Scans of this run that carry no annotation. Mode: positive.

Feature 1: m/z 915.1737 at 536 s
915.1714,100 / 247.9323,24 / 913.2696,15 / 355.0724,13 / 321.9325,12 / 245.9346,11 / 319.9356,10 / 299.9287,10 / 229.9202,10 / 789.9912,10

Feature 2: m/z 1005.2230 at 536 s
1005.2222,100 / 355.0670,7 / 223.0643,7 / 356.0706,7 / 299.0631,6 / 445.1173,5 / 225.0456,5 / 429.0917,5 / 373.0998,4 / 371.0954,4

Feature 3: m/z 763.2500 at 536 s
763.2507,100 / 101.0694,13 / 761.2860,11 / 299.0616,10 / 565.0615,10 / 237.0780,9 / 267.0035,9 / 581.1108,9 / 402.9817,8 / 419.9989,8

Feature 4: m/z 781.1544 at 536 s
781.1514,100 / 299.0634,15 / 779.1817,10 / 225.0431,9 / 777.2554,8 / 743.1621,7 / 356.0688,7 / 149.0451,6 / 237.0788,6 / 778.2726,5

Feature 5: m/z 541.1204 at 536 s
541.1206,100 / 301.0595,7 / 299.0635,3 / 417.0274,3 / 283.0471,2 / 505.1019,2 / 225.0419,2 / 167.0508,2 / 207.0317,2 / 265.0180,2

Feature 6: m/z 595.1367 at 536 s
299.0621,100 / 225.0426,58 / 355.0713,52 / 223.0622,44 / 297.0803,39 / 281.0509,23 / 300.0634,21 / 207.0299,21 / 356.0727,17 / 301.0622,15

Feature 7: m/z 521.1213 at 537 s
299.0614,100 / 225.0427,56 / 223.0638,47 / 415.0386,24 / 300.0619,24 / 167.0553,21 / 149.0436,21 / 344.9762,20 / 281.0507,20 / 301.0586,13

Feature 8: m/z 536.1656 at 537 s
299.0616,100 / 415.0376,33 / 300.0609,28 / 149.0439,25 / 503.1055,23 / 281.0519,21 / 167.0556,18 / 301.0608,15 / 147.0646,15 / 344.9777,15

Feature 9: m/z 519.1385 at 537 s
299.0610,100 / 167.0548,32 / 415.0355,28 / 225.0425,25 / 149.0445,24 / 300.0621,22 / 223.0629,19 / 344.9760,18 / 281.0504,16 / 301.0605,13

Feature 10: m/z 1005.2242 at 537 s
1005.2230,100 / 355.0669,7 / 299.0621,5 / 223.0629,5 / 356.0717,4 / 225.0456,4 / 371.1033,3 / 224.0644,3 / 285.0118,2 / 281.0509,2

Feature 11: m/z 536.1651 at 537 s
299.0617,100 / 415.0358,24 / 300.0623,23 / 281.0503,23 / 503.1056,22 / 149.0433,22 / 167.0554,22 / 301.0591,15 / 225.0404,13 / 344.9756,13

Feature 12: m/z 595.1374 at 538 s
299.0608,100 / 225.0419,71 / 355.0688,62 / 223.0627,40 / 281.0503,36 / 300.0630,30 / 207.0310,24 / 356.0674,22 / 285.0088,20 / 357.0705,16

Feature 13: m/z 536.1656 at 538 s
299.0619,100 / 415.0356,30 / 300.0610,28 / 149.0432,24 / 167.0549,24 / 503.1069,24 / 301.0597,22 / 281.0517,21 / 344.9752,20 / 416.0389,13

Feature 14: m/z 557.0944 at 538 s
557.0939,100 / 359.0346,3 / 430.0936,3 / 283.0266,3 / 149.0317,3 / 299.0586,3 / 140.9806,3 / 371.1854,3 / 111.0804,3 / 226.0407,2

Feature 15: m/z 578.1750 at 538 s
299.0616,100 / 149.0432,37 / 415.0367,37 / 167.0543,33 / 344.9776,20 / 300.0609,19 / 359.0258,17 / 281.0517,16 / 503.1107,15 / 301.0596,13

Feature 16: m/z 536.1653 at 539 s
299.0621,100 / 415.0358,33 / 300.0630,26 / 503.1076,24 / 149.0450,20 / 281.0506,19 / 167.0557,19 / 359.0307,12 / 416.0375,11 / 301.0582,11

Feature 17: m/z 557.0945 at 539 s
557.0952,100 / 211.0726,3 / 353.1105,3 / 223.8825,3 / 265.0180,3 / 404.9945,3 / 80.9445,2 / 164.0747,2 / 87.0655,2 / 173.9654,2

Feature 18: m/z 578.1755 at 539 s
299.0611,100 / 415.0365,39 / 149.0444,29 / 167.0557,28 / 300.0632,21 / 503.1081,20 / 359.0285,16 / 416.0370,14 / 281.0531,13 / 239.0935,12

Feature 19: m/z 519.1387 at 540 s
299.0616,100 / 167.0554,30 / 149.0447,28 / 415.0350,27 / 300.0633,25 / 281.0514,16 / 223.0626,16 / 301.0593,14 / 344.9770,14 / 359.0297,13

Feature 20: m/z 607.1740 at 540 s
237.0791,100 / 181.0709,59 / 163.0607,41 / 299.0611,35 / 225.0429,30 / 149.0443,30 / 311.0999,28 / 238.0804,24 / 167.0544,23 / 223.0627,21

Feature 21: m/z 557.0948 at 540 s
557.0924,100 / 169.0667,7 / 554.4372,6 / 80.9461,4 / 124.0872,4 / 263.0864,4 / 432.0882,4 / 226.0458,4 / 444.2475,4 / 227.0191,4

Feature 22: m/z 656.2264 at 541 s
237.0789,100 / 238.0798,22 / 239.0763,11 / 311.0975,7 / 223.0616,6 / 656.2303,3 / 225.0422,2 / 385.1165,2 / 207.0699,2 / 653.2630,2

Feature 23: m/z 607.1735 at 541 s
237.0790,100 / 181.0694,36 / 163.0602,32 / 299.0599,30 / 311.0980,27 / 167.0559,24 / 355.0704,23 / 238.0804,22 / 225.0420,18 / 149.0438,18

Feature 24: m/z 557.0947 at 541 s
557.0889,100 / 285.0120,11 / 359.0158,11 / 385.2329,9 / 283.0251,9 / 317.8805,9 / 342.7777,9 / 190.9404,8 / 191.0034,8 / 285.0410,8

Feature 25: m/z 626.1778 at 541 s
355.0710,100 / 237.0804,41 / 299.0628,32 / 300.0657,23 / 239.0922,23 / 356.0700,20 / 167.0552,17 / 267.0015,16 / 285.0103,11 / 149.0450,11

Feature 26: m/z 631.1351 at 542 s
631.1339,100 / 356.0710,16 / 629.1824,11 / 237.0816,11 / 357.0723,9 / 358.0623,8 / 355.0648,8 / 344.9742,7 / 299.0615,6 / 238.0768,6

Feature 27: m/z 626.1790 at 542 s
237.0800,100 / 299.0583,61 / 355.0710,48 / 356.0725,41 / 190.9054,40 / 149.0466,39 / 239.0926,27 / 167.0556,27 / 285.0152,25 / 267.0039,24

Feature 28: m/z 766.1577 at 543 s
766.1573,100 / 763.2415,14 / 225.0427,13 / 764.2484,13 / 299.0627,11 / 223.0631,9 / 357.0684,9 / 301.0602,9 / 227.0398,8 / 355.0691,8

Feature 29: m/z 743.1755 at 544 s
355.0703,100 / 299.0614,74 / 371.1011,61 / 267.0005,41 / 285.0107,39 / 225.0412,27 / 359.0290,23 / 281.0494,23 / 373.0988,22 / 287.0039,22

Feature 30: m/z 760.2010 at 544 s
371.1008,100 / 299.0615,81 / 225.0427,79 / 223.0628,61 / 355.0695,54 / 372.1022,32 / 297.0815,27 / 285.0090,27 / 281.0508,26 / 207.0326,21

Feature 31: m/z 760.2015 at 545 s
371.1013,100 / 299.0609,75 / 225.0427,69 / 223.0638,59 / 355.0695,55 / 285.0091,32 / 372.1008,31 / 297.0821,29 / 281.0507,25 / 207.0322,25

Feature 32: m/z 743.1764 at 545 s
355.0691,100 / 371.1005,99 / 299.0605,83 / 285.0099,52 / 225.0436,49 / 266.9982,39 / 372.1020,35 / 356.0712,35 / 281.0496,34 / 207.0332,29

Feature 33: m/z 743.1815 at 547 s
299.0616,100 / 149.0451,32 / 225.0425,30 / 359.0278,29 / 429.0882,28 / 281.0513,27 / 355.0706,27 / 239.0940,27 / 167.0549,26 / 415.0372,26

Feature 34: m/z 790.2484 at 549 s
237.0790,100 / 371.1010,64 / 299.0614,58 / 355.0699,46 / 225.0426,34 / 285.0094,31 / 223.0627,29 / 429.0877,28 / 445.1195,28 / 359.0279,26

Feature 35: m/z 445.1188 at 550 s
359.0280,100 / 225.0445,37 / 429.0852,26 / 149.0448,20 / 167.0556,20 / 343.0004,14 / 207.0321,14 / 91.0569,13 / 223.0620,13 / 355.0733,10

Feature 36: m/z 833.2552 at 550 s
355.0725,100 / 299.0648,92 / 237.0796,86 / 359.0260,83 / 371.1004,78 / 285.0089,75 / 503.1052,73 / 429.0913,66 / 225.0414,66 / 300.0606,52

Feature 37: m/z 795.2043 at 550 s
795.2047,100 / 237.0784,31 / 371.1005,19 / 299.0601,15 / 225.0430,14 / 373.0977,14 / 372.1035,11 / 238.0803,10 / 285.0087,9 / 281.0489,9

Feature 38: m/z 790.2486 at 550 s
237.0792,100 / 299.0635,70 / 371.1009,68 / 225.0430,50 / 285.0083,44 / 355.0660,39 / 429.0893,32 / 445.1191,31 / 359.0289,25 / 372.0972,25

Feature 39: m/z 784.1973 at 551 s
299.0640,100 / 503.1061,64 / 359.0283,52 / 225.0421,41 / 782.1296,40 / 149.0427,38 / 782.1847,32 / 781.1291,31 / 237.0779,30 / 266.9977,30

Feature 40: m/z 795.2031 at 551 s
795.2012,100 / 372.1032,28 / 237.0792,26 / 299.0602,25 / 239.0749,25 / 225.0425,22 / 285.0088,20 / 373.1017,19 / 223.0612,15 / 149.0453,15

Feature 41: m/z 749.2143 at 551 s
749.2121,100 / 747.1849,60 / 746.1888,47 / 225.0394,35 / 747.2482,32 / 746.2883,29 / 357.0701,26 / 300.0609,25 / 356.0725,24 / 299.0632,22

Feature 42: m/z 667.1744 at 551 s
355.0706,100 / 299.0628,83 / 239.0953,67 / 429.0888,56 / 149.0430,50 / 285.0111,49 / 356.0711,42 / 167.0521,42 / 359.0255,40 / 343.0046,38

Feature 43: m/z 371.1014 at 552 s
355.0722,100 / 285.0074,70 / 91.0562,56 / 356.0699,54 / 266.9986,35 / 299.0591,26 / 287.0025,23 / 357.0685,18 / 286.0061,17 / 281.0537,14

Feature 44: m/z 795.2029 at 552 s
795.2042,100 / 237.0776,39 / 299.0612,37 / 447.1207,31 / 285.0088,26 / 792.2924,25 / 355.0750,25 / 792.2347,25 / 281.0497,24 / 793.2281,23

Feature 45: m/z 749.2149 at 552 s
749.2141,100 / 747.2493,23 / 357.0672,22 / 746.1855,21 / 300.0621,17 / 746.2257,17 / 301.0654,17 / 299.0632,16 / 227.0396,15 / 239.0925,14

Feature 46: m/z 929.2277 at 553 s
929.2247,100 / 371.1020,24 / 926.2565,18 / 925.2535,17 / 355.0692,16 / 927.2515,13 / 356.0703,12 / 299.0614,11 / 225.0417,11 / 373.0972,11

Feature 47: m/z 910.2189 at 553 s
299.0621,100 / 355.0704,69 / 225.0419,64 / 579.1093,61 / 418.9954,58 / 223.0621,50 / 371.0978,44 / 167.0563,37 / 239.0933,37 / 563.0707,37

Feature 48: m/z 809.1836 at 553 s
809.1875,100 / 807.2755,67 / 806.2932,38 / 805.2889,22 / 402.9714,16 / 266.9980,16 / 355.0742,16 / 299.0543,15 / 805.3371,15 / 344.9774,14

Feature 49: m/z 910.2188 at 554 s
355.0700,100 / 299.0597,82 / 225.0434,81 / 223.0628,71 / 371.1038,69 / 281.0489,57 / 400.9889,50 / 579.1077,49 / 418.9958,48 / 239.0958,44

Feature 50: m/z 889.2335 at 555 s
355.0706,100 / 429.0891,96 / 299.0623,80 / 239.0951,79 / 225.0428,57 / 359.0289,50 / 149.0448,49 / 430.0903,35 / 285.0100,34 / 221.0845,33

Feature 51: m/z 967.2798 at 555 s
371.1002,100 / 355.0693,84 / 429.0891,80 / 299.0616,65 / 225.0422,49 / 285.0108,48 / 359.0280,45 / 445.1212,44 / 372.1007,35 / 149.0456,35

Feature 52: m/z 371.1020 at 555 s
355.0729,100 / 285.0090,77 / 266.9995,34 / 357.0683,30 / 268.9763,27 / 356.0708,27 / 91.0569,25 / 299.0642,24 / 286.0110,16 / 267.9957,14

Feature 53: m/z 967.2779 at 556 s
355.0685,100 / 371.1022,88 / 429.0875,85 / 285.0095,77 / 299.0620,66 / 225.0413,56 / 359.0286,54 / 445.1211,42 / 356.0706,37 / 149.0439,36

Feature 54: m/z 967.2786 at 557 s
355.0694,100 / 371.1011,85 / 299.0626,70 / 429.0890,58 / 285.0098,57 / 359.0279,52 / 225.0422,39 / 445.1185,38 / 430.0865,33 / 266.9974,29

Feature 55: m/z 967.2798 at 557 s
355.0696,100 / 371.1022,95 / 285.0089,76 / 299.0623,66 / 359.0306,61 / 429.0917,56 / 225.0440,48 / 445.1242,44 / 223.0629,38 / 239.0948,38

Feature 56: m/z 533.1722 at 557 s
415.0378,100 / 344.9768,61 / 416.0372,40 / 326.9644,40 / 345.9772,27 / 346.9769,17 / 417.0388,13 / 225.0439,10 / 167.0576,9 / 314.9283,8

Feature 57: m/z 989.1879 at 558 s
989.1887,100 / 929.2276,63 / 930.2258,46 / 931.2225,34 / 932.2256,20 / 987.2840,14 / 299.0586,11 / 933.2221,11 / 987.3301,11 / 87.0539,11

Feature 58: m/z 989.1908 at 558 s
989.1918,100 / 929.2262,22 / 930.2284,15 / 931.2238,14 / 987.2849,9 / 932.2291,9 / 371.1043,7 / 356.0716,6 / 225.0443,6 / 87.0550,5

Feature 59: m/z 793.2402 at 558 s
793.2418,100 / 791.2726,21 / 299.0654,16 / 790.2099,13 / 371.1049,11 / 791.2175,10 / 355.0732,10 / 282.0530,10 / 300.0617,10 / 790.2413,9

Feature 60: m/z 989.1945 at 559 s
989.1920,100 / 929.2258,15 / 930.2269,15 / 931.2301,15 / 987.2875,11 / 932.2276,8 / 371.1001,8 / 355.0702,6 / 430.0885,4 / 225.0429,4

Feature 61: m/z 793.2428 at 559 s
793.2412,100 / 790.2139,57 / 791.1989,25 / 791.2830,19 / 357.0682,18 / 789.2126,17 / 790.2780,16 / 149.0449,15 / 299.0593,14 / 300.0571,13

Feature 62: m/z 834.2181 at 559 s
371.1001,100 / 355.0690,85 / 299.0603,85 / 225.0417,63 / 223.0649,47 / 285.0119,45 / 429.0877,43 / 445.1216,38 / 266.9953,33 / 359.0276,33

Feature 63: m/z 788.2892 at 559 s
299.0615,100 / 355.0691,63 / 99.0797,47 / 489.0551,41 / 225.0432,27 / 147.0642,27 / 359.0247,26 / 286.0099,26 / 281.0438,26 / 564.0735,26

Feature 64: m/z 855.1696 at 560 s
855.1714,100 / 852.3034,11 / 851.2957,11 / 299.0630,8 / 853.2662,8 / 371.0970,7 / 149.0445,6 / 355.0699,5 / 852.2586,5 / 852.2223,5

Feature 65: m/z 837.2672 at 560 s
837.2684,100 / 834.2791,27 / 833.2749,20 / 835.2700,20 / 167.0554,12 / 371.1003,12 / 300.0630,11 / 654.1420,9 / 223.0593,9 / 357.0680,9

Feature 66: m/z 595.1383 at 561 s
299.0598,100 / 355.0685,84 / 225.0425,63 / 223.0640,44 / 300.0634,34 / 285.0070,29 / 281.0490,26 / 207.0291,22 / 301.0632,22 / 266.9979,19

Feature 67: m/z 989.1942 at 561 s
989.1899,100 / 299.0633,15 / 987.2656,11 / 355.0670,8 / 225.0390,7 / 149.0450,6 / 371.1033,6 / 931.2341,6 / 285.0117,4 / 356.0664,4

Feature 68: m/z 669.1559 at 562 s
355.0695,100 / 225.0438,84 / 299.0624,74 / 223.0637,58 / 429.0859,41 / 207.0302,40 / 283.0303,34 / 281.0522,33 / 300.0618,31 / 356.0707,30

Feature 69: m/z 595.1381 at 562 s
299.0612,100 / 355.0698,67 / 223.0650,53 / 225.0427,40 / 300.0587,33 / 281.0521,31 / 285.0068,29 / 207.0330,27 / 297.0843,22 / 356.0704,20

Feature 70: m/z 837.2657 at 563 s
837.2664,100 / 835.2712,17 / 834.2794,14 / 299.0613,12 / 833.2802,9 / 167.0497,7 / 239.0930,6 / 285.0102,6 / 835.3273,6 / 654.1237,5

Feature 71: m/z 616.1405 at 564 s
616.1431,100 / 357.0691,55 / 358.0682,45 / 356.0713,34 / 355.0696,26 / 149.0450,26 / 301.0591,24 / 241.0918,21 / 239.0952,18 / 240.0974,17

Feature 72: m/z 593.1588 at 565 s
355.0695,100 / 285.0114,44 / 299.0609,42 / 239.0952,36 / 356.0724,28 / 266.9985,24 / 149.0443,18 / 281.0508,17 / 167.0547,16 / 357.0673,16

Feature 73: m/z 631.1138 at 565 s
631.1137,100 / 628.2556,2 / 80.9473,1 / 284.9882,1 / 87.9777,1 / 629.5699,1 / 211.0294,1 / 378.0335,1 / 237.9841,1 / 91.0534,1

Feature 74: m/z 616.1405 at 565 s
616.1406,100 / 357.0687,24 / 358.0694,19 / 356.0718,18 / 301.0583,13 / 355.0689,9 / 241.0924,7 / 300.0634,7 / 359.0646,7 / 239.0932,7

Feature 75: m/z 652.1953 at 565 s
355.0697,100 / 299.0614,40 / 285.0095,39 / 356.0732,32 / 239.0952,28 / 149.0447,22 / 266.9994,17 / 357.0669,15 / 167.0563,14 / 221.0822,13

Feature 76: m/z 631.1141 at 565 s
631.1133,100 / 225.0395,3 / 384.9567,1 / 239.0953,1 / 328.9557,1 / 224.0728,1 / 627.2593,1 / 223.0718,1 / 132.9170,1 / 420.0272,1

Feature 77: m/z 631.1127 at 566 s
631.1140,100 / 225.0408,2 / 149.0460,1 / 288.9934,1 / 355.0711,1 / 263.0409,1 / 275.1487,1 / 83.0821,1 / 267.0475,1 / 281.1580,1

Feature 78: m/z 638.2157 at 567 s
635.1176,100 / 355.0664,41 / 299.0568,29 / 301.0726,26 / 636.1023,19 / 638.2125,18 / 419.0032,16 / 491.0483,16 / 223.0631,14 / 415.0561,13

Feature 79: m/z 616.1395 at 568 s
616.1402,100 / 357.0695,49 / 358.0688,41 / 356.0703,26 / 613.1799,20 / 301.0601,16 / 355.0695,15 / 287.0057,13 / 359.0660,13 / 239.0934,12

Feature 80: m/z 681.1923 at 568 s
237.0789,100 / 238.0766,19 / 181.0710,19 / 225.0432,14 / 163.0596,12 / 223.0631,11 / 299.0623,9 / 149.0424,6 / 239.0818,6 / 182.0756,5

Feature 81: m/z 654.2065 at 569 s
355.0696,100 / 299.0634,60 / 297.0819,43 / 223.0628,33 / 356.0701,31 / 357.0672,27 / 225.0436,26 / 239.0965,23 / 281.0516,21 / 285.0105,19

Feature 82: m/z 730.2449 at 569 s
237.0798,100 / 238.0800,28 / 239.0795,12 / 223.0644,9 / 311.1017,5 / 728.2820,4 / 181.0681,3 / 681.1906,2 / 255.0915,2 / 727.2726,2

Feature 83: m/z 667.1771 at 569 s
355.0716,100 / 225.0426,71 / 359.0270,57 / 429.0883,48 / 239.0952,43 / 167.0570,41 / 285.0093,37 / 299.0611,36 / 371.0996,33 / 223.0643,32

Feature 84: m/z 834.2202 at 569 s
371.1015,100 / 355.0708,64 / 299.0609,63 / 225.0432,49 / 223.0634,42 / 445.1215,39 / 285.0102,34 / 372.1007,33 / 429.0887,27 / 297.0825,25

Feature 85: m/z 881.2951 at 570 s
881.2908,100 / 299.0589,12 / 879.2730,10 / 878.2993,9 / 445.1181,9 / 877.3143,7 / 355.0684,6 / 371.0985,6 / 356.0695,6 / 373.1019,6

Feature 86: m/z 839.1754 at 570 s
839.1750,100 / 371.1019,18 / 225.0422,16 / 372.1038,14 / 373.0977,13 / 355.0713,13 / 299.0619,12 / 223.0639,10 / 300.0630,8 / 357.0674,8

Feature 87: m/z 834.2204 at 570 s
371.1012,100 / 299.0620,73 / 225.0428,63 / 355.0704,58 / 223.0628,47 / 285.0087,41 / 372.1023,33 / 281.0508,29 / 445.1195,28 / 359.0277,24

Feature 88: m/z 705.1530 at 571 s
705.1528,100 / 237.0790,43 / 238.0773,20 / 239.0767,15 / 223.0597,9 / 431.0861,9 / 430.0886,6 / 281.0535,5 / 429.0724,5 / 299.0598,5

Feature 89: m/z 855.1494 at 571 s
855.1477,100 / 853.2530,28 / 852.3187,23 / 852.2896,20 / 851.2481,14 / 851.3317,14 / 851.2889,13 / 355.0663,11 / 852.2364,10 / 239.0932,9

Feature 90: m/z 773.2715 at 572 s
773.2705,100 / 771.3135,20 / 285.0092,13 / 229.0034,11 / 429.0902,11 / 298.1009,9 / 475.0125,9 / 239.0889,9 / 476.0011,9 / 355.0726,8

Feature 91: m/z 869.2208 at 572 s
869.2239,100 / 237.0788,52 / 371.1001,30 / 225.0427,27 / 299.0638,26 / 355.0693,26 / 285.0079,22 / 372.1039,21 / 356.0692,19 / 238.0826,17

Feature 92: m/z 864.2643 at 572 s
237.0793,100 / 371.1003,62 / 299.0621,57 / 355.0697,53 / 225.0427,37 / 445.1212,34 / 285.0092,30 / 266.9986,24 / 356.0735,23 / 223.0629,23

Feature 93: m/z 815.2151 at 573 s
355.0702,100 / 299.0623,63 / 239.0952,39 / 356.0706,34 / 149.0446,22 / 225.0427,19 / 167.0554,18 / 285.0098,18 / 357.0682,17 / 281.0517,16

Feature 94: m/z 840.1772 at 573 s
840.1755,100 / 225.0427,35 / 373.1004,23 / 299.0616,23 / 371.1009,20 / 355.0713,17 / 357.0683,15 / 372.1045,15 / 301.0603,15 / 300.0629,14

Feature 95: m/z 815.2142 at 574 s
355.0698,100 / 299.0616,54 / 239.0948,36 / 356.0705,32 / 357.0681,18 / 225.0426,16 / 221.0843,15 / 149.0443,15 / 281.0513,15 / 429.0879,15

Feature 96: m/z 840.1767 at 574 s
840.1779,100 / 372.1049,21 / 299.0612,20 / 373.0974,19 / 223.0640,17 / 225.0429,15 / 371.1024,15 / 357.0650,14 / 355.0713,12 / 285.0114,10

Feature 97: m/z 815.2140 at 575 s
355.0700,100 / 299.0616,59 / 239.0949,39 / 356.0706,34 / 149.0446,18 / 225.0430,17 / 167.0547,16 / 429.0887,16 / 357.0682,15 / 285.0092,15

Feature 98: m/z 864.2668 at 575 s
237.0796,100 / 355.0703,63 / 371.1015,61 / 299.0613,52 / 285.0104,40 / 225.0428,34 / 445.1198,33 / 223.0633,30 / 266.9986,25 / 359.0289,23

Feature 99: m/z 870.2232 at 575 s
870.2232,100 / 237.0774,40 / 299.0626,30 / 356.0687,25 / 355.0704,25 / 239.0775,23 / 223.0639,21 / 225.0420,21 / 371.1027,21 / 373.0995,21

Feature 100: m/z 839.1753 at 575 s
839.1752,100 / 299.0623,23 / 225.0431,21 / 371.1018,14 / 373.1003,14 / 372.1006,13 / 355.0691,13 / 223.0633,13 / 300.0617,11 / 285.0106,10

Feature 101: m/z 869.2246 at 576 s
869.2213,100 / 237.0789,62 / 371.1021,25 / 299.0636,22 / 355.0703,21 / 373.1003,18 / 356.0706,16 / 372.1017,15 / 238.0797,14 / 285.0073,11

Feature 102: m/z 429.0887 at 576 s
359.0287,100 / 429.0897,80 / 149.0446,47 / 361.0218,35 / 360.0256,33 / 341.0207,21 / 91.0558,19 / 342.9979,16 / 225.0423,15 / 167.0584,13

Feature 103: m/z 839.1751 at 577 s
839.1735,100 / 371.1036,18 / 299.0626,18 / 225.0422,15 / 372.1008,14 / 355.0691,12 / 373.0976,11 / 356.0718,9 / 223.0617,8 / 285.0092,7

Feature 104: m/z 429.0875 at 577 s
359.0293,100 / 147.0677,25 / 149.0452,21 / 429.0891,18 / 231.2833,17 / 360.0208,17 / 150.0516,16 / 361.0167,16 / 369.0811,14 / 402.9849,14

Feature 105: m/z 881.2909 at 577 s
881.2957,100 / 355.0676,16 / 285.0050,15 / 879.2777,13 / 299.0634,13 / 429.0874,12 / 371.1039,12 / 445.1208,10 / 225.0459,10 / 223.0619,9

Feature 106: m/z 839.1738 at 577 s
839.1727,100 / 371.1024,26 / 373.0959,19 / 225.0422,18 / 299.0612,18 / 372.0987,17 / 355.0695,13 / 223.0643,12 / 837.2021,12 / 301.0576,11

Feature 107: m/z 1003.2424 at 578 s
1003.2424,100 / 371.0978,41 / 299.0617,32 / 372.1005,30 / 225.0432,28 / 355.0674,25 / 285.0085,22 / 359.0277,20 / 281.0517,18 / 300.0604,18

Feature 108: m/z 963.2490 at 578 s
299.0611,100 / 355.0682,62 / 239.0939,59 / 429.0898,55 / 225.0425,54 / 359.0282,39 / 503.1041,33 / 149.0443,31 / 167.0566,31 / 221.0860,22

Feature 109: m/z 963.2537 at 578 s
299.0613,100 / 239.0948,58 / 355.0700,56 / 429.0888,55 / 225.0430,48 / 149.0447,45 / 359.0278,43 / 503.1071,31 / 221.0851,31 / 167.0552,27

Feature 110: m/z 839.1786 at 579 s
839.1801,100 / 837.2144,91 / 836.2891,45 / 835.2797,38 / 836.3306,29 / 837.2924,24 / 372.0976,19 / 355.0686,18 / 225.0443,17 / 359.0113,15

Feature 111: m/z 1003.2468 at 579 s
1003.2464,100 / 371.1010,40 / 372.1025,25 / 299.0616,22 / 355.0709,22 / 373.1000,16 / 445.1186,15 / 356.0706,14 / 285.0100,13 / 225.0430,13

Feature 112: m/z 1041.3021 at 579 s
299.0627,100 / 355.0700,94 / 371.1006,90 / 285.0114,65 / 359.0275,56 / 225.0433,52 / 445.1202,50 / 239.0954,45 / 429.0901,44 / 149.0441,43

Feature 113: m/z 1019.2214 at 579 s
1019.2204,100 / 239.0962,65 / 299.0608,56 / 225.0440,48 / 355.0697,44 / 503.1107,38 / 149.0443,35 / 167.0542,31 / 359.0295,30 / 285.0089,25

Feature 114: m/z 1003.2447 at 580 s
1003.2448,100 / 371.1016,38 / 355.0686,25 / 372.1021,24 / 299.0619,23 / 445.1202,17 / 225.0435,15 / 356.0706,15 / 373.0988,14 / 285.0099,14

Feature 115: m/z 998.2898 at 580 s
371.1014,100 / 355.0688,77 / 299.0614,73 / 225.0423,50 / 285.0090,50 / 445.1199,43 / 359.0278,35 / 372.1025,30 / 266.9983,29 / 223.0632,27

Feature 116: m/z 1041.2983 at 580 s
355.0718,100 / 285.0094,86 / 359.0275,79 / 299.0613,71 / 371.1020,55 / 445.1219,41 / 429.0874,39 / 356.0698,39 / 167.0540,38 / 281.0494,37

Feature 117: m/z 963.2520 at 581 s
299.0614,100 / 429.0881,73 / 355.0694,69 / 239.0949,68 / 503.1065,45 / 225.0425,35 / 359.0276,32 / 149.0441,30 / 221.0843,28 / 430.0888,27

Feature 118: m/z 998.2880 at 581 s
371.1010,100 / 355.0697,74 / 299.0620,61 / 445.1193,49 / 285.0102,44 / 225.0422,41 / 429.0887,34 / 372.1012,31 / 359.0278,28 / 266.9989,24

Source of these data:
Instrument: maXis
Run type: blank
Method: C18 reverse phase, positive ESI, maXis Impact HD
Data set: HMP cultures full set
Accession: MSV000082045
